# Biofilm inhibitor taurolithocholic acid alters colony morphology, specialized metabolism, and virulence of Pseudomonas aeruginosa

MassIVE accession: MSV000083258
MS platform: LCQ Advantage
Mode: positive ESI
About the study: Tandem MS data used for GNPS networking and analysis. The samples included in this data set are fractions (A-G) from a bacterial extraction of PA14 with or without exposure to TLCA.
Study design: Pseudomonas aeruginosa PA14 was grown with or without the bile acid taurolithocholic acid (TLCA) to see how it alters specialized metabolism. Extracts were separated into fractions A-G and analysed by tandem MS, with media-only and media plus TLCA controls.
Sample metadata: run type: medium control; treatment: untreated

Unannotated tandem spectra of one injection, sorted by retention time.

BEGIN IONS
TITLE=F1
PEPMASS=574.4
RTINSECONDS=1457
193.8 47
227.4 217
228.2 44
279.4 71
294.8 72
319.7 245
330.1 150
339.8 155
343.8 107
348.0 250
353.0 179
357.5 160
367.0 60
378.9 72
400.7 231
407.7 58
413.0 140
422.1 273
451.6 107
456.5 283
457.8 59
462.1 336
474.3 231
488.9 319
491.0 413
515.0 66
521.0 49
539.0 105
555.3 329
559.4 297
562.2 62
565.6 98
568.5 108
569.3 999
570.0 298
574.1 271
END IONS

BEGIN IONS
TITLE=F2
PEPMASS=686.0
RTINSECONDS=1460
225.3 37
236.9 53
238.5 72
286.5 95
295.1 41
343.0 43
354.8 185
355.8 98
356.7 176
358.3 200
359.5 161
360.4 344
370.6 147
372.0 34
374.3 49
387.7 48
397.6 190
408.5 55
424.3 41
428.8 946
429.9 939
430.8 999
462.3 96
575.0 31
652.6 64
667.8 66
668.7 47
676.7 41
680.6 193
684.1 147
685.8 290
END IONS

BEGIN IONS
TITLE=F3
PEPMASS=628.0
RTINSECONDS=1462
291.9 127
345.2 125
398.7 999
407.0 99
412.5 126
439.0 974
473.7 740
508.0 40
616.9 37
621.9 72
END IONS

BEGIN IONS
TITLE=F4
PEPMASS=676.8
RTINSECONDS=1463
263.3 316
279.7 116
313.5 288
319.6 300
328.8 94
341.5 494
343.4 691
387.2 484
398.8 64
414.0 118
468.6 121
541.8 69
630.4 414
640.7 99
650.1 100
655.6 451
658.8 241
664.6 409
670.7 999
672.0 407
END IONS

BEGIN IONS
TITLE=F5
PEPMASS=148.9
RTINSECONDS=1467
72.6 94
92.6 40
116.5 163
121.7 76
130.8 164
131.8 25
133.8 50
148.9 999
END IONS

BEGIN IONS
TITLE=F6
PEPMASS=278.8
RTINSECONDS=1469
148.7 216
166.6 340
204.5 999
248.0 33
279.0 151
END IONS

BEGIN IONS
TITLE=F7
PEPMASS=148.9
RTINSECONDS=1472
72.3 20
104.7 24
116.4 136
121.9 31
130.5 16
134.5 84
148.8 999
END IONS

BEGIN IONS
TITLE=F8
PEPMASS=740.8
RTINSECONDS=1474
304.0 339
323.3 72
367.1 177
382.9 44
386.0 38
397.7 210
406.2 145
458.2 110
547.9 67
555.2 36
640.8 293
664.1 54
696.6 216
709.1 38
722.9 101
734.3 999
738.0 39
END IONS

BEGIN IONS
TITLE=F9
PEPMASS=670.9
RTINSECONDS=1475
295.2 606
305.5 374
343.0 149
347.9 179
362.9 220
395.0 53
404.8 219
430.0 57
445.4 64
493.2 151
506.2 122
528.5 109
563.5 96
594.7 381
664.6 501
666.0 999
671.3 609
END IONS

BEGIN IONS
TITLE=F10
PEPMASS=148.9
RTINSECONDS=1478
72.8 32
85.8 14
105.7 57
116.6 18
119.5 13
121.9 19
130.7 87
132.3 31
134.3 29
148.8 999
END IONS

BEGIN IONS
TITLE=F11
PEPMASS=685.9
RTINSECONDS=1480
342.6 47
344.3 55
354.8 175
355.7 120
356.8 48
357.7 38
358.3 140
359.5 83
360.6 127
387.6 76
428.7 733
429.8 765
430.8 999
444.8 99
446.5 35
460.4 56
461.7 42
601.4 45
667.6 72
669.4 59
673.9 35
684.0 52
685.8 255
END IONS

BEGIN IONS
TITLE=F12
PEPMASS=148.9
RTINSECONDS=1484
85.9 16
104.6 31
115.4 33
116.4 52
122.6 51
130.6 49
134.3 55
148.9 999
END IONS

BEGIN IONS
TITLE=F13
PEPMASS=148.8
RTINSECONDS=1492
72.7 35
106.6 39
113.5 30
116.6 143
120.9 83
123.9 10
129.7 14
130.5 59
148.8 999
END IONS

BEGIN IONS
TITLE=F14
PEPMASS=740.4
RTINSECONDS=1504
280.0 999
528.3 31
582.0 576
722.3 210
722.9 169
734.3 387
738.6 423
END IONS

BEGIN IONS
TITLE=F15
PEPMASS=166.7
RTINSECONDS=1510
78.7 50
94.9 18
108.5 34
120.0 38
130.5 35
134.6 44
138.8 68
148.7 458
162.8 25
166.8 999
END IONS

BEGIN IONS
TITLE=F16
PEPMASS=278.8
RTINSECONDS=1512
142.6 45
148.7 369
165.9 108
166.6 578
176.7 80
203.7 150
204.5 999
243.0 102
260.7 43
278.9 185
END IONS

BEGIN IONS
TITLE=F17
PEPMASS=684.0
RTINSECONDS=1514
294.7 36
354.7 101
358.5 242
428.7 999
460.8 40
683.8 301
END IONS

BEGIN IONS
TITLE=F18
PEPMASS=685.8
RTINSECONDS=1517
239.6 74
299.1 65
354.8 90
355.9 66
356.6 79
358.4 231
359.7 196
370.7 61
371.9 37
386.4 50
428.8 779
429.7 999
430.8 338
444.4 31
445.7 64
447.2 50
460.5 38
461.2 88
462.2 45
488.8 38
573.9 44
667.6 129
684.0 45
685.8 188
END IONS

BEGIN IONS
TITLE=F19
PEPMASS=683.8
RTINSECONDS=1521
324.8 47
354.6 61
357.8 47
358.6 167
372.4 56
418.5 50
428.2 105
428.8 999
459.2 143
460.5 115
683.8 124
END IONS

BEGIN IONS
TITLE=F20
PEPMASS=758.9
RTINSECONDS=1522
280.9 123
281.9 76
282.8 35
298.4 722
299.5 237
312.7 226
354.7 80
356.5 40
358.5 152
359.4 109
372.5 66
390.0 39
428.8 397
429.7 221
444.8 31
445.9 34
502.0 41
502.7 999
503.8 215
518.8 32
740.5 126
758.9 57
END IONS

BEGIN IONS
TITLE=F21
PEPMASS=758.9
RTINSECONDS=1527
264.7 53
267.6 38
280.8 197
282.0 52
282.6 78
296.8 34
298.4 722
299.5 215
312.3 106
344.7 30
354.9 54
357.8 39
358.4 178
414.7 48
428.7 586
429.8 128
502.7 999
503.7 320
534.2 84
740.7 136
756.9 31
759.0 49
END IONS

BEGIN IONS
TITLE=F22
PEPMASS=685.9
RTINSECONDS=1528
283.2 34
324.7 35
343.9 34
354.8 124
355.8 144
356.9 32
358.4 213
360.0 139
360.6 55
373.6 60
387.0 42
405.8 38
428.8 851
429.8 999
430.7 853
432.7 41
444.7 35
445.7 68
569.8 52
680.5 57
685.8 401
END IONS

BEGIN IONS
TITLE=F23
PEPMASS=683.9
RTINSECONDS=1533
224.8 41
284.4 35
354.6 143
358.3 217
386.8 35
428.1 167
428.8 999
444.5 40
446.1 30
460.6 38
683.7 213
END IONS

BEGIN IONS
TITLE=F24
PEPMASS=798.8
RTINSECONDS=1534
543.1 162
574.9 125
586.6 270
590.7 61
706.8 258
711.0 326
713.8 999
END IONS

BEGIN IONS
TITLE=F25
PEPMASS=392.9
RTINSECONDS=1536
112.9 36
113.6 43
148.8 569
149.8 445
150.7 32
166.7 263
167.7 126
260.3 362
261.3 569
278.5 515
279.7 999
280.7 100
390.2 36
391.2 66
END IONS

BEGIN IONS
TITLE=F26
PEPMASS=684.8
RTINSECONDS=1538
354.7 166
355.8 72
358.3 88
359.4 117
370.8 47
372.4 46
428.1 53
428.8 999
429.8 470
444.8 50
460.3 55
666.5 91
684.9 118
END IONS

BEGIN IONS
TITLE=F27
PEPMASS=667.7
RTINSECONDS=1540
362.8 519
387.0 999
420.7 401
445.5 90
451.0 324
551.0 379
661.5 33
662.6 370
END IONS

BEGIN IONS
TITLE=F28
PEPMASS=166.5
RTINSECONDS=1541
104.7 48
110.8 46
119.8 290
122.8 37
124.8 71
133.6 47
138.3 229
148.7 417
151.7 30
152.6 77
166.8 999
END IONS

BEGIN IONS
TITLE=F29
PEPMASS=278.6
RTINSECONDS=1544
120.0 30
148.8 481
158.8 71
163.0 35
166.6 236
180.7 116
182.8 36
204.3 999
222.5 79
228.2 67
240.5 35
260.7 78
278.9 211
END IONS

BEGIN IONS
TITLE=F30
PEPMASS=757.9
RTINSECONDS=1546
266.5 44
280.9 87
282.6 73
295.0 59
297.2 46
298.4 999
299.1 51
312.4 171
342.0 30
344.0 37
354.5 58
358.3 358
372.7 38
386.3 44
389.1 31
414.7 143
428.6 472
429.3 38
444.7 64
446.3 52
460.4 31
502.6 688
518.7 54
572.8 32
740.4 38
757.8 40
END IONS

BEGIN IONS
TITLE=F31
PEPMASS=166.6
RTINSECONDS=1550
75.6 24
92.6 24
107.0 47
109.0 26
119.8 149
121.0 44
124.5 64
138.8 87
147.2 29
148.6 231
152.5 140
165.1 79
166.8 999
END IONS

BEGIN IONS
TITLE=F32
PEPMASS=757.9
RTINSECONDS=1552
238.6 68
254.9 43
264.9 37
266.7 79
280.8 156
282.5 110
297.9 83
298.5 982
312.4 219
324.1 32
354.6 126
356.7 36
358.4 279
372.6 36
386.3 31
412.5 64
414.8 77
421.2 51
428.7 468
502.6 999
534.3 33
757.9 96
END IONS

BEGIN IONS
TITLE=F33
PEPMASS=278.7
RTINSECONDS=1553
148.7 181
166.4 198
180.7 41
182.4 42
204.5 999
236.6 47
260.7 89
END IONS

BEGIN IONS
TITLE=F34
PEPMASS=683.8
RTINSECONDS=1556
354.7 161
358.4 226
371.8 33
372.7 72
428.7 999
460.3 101
631.7 53
677.0 43
END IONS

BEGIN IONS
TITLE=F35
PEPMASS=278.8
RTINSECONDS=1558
122.6 82
124.4 36
142.7 38
145.0 31
148.7 60
162.7 68
166.6 189
193.9 53
204.5 999
260.9 95
278.8 72
END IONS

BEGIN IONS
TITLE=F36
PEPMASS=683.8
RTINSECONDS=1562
342.7 46
354.7 144
358.3 136
372.1 109
386.0 58
386.7 31
428.8 999
444.6 42
459.5 72
683.9 98
END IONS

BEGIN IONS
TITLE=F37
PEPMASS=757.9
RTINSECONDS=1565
265.0 53
266.4 77
280.9 92
282.4 98
284.8 31
298.4 999
312.6 45
344.4 61
354.8 35
356.6 62
358.4 299
371.8 42
372.6 39
386.3 90
414.7 77
428.7 468
446.2 45
502.6 783
656.9 44
712.9 35
740.8 51
757.7 135
END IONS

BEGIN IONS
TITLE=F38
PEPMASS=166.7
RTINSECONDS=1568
80.7 15
83.7 17
104.5 35
106.7 17
120.5 69
123.5 20
134.3 46
137.7 20
138.3 22
148.0 61
148.7 415
152.3 32
166.8 999
END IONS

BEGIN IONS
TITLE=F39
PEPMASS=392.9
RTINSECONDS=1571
111.6 36
112.6 31
148.8 662
149.9 399
162.9 49
166.6 282
167.7 140
260.3 229
261.3 567
278.7 624
279.7 999
280.7 148
END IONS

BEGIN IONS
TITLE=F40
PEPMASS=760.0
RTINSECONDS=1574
222.4 46
267.9 45
268.8 69
281.0 238
281.9 223
282.6 95
284.7 47
296.6 85
297.7 99
298.4 999
299.5 497
300.4 270
312.5 140
313.6 112
354.7 107
357.7 40
358.6 155
359.7 84
360.5 60
372.2 59
414.8 36
415.7 41
428.8 270
429.8 385
430.8 171
446.1 69
461.3 70
502.7 687
503.7 685
504.7 722
518.6 49
534.4 52
645.4 112
741.6 341
758.2 237
759.9 146
END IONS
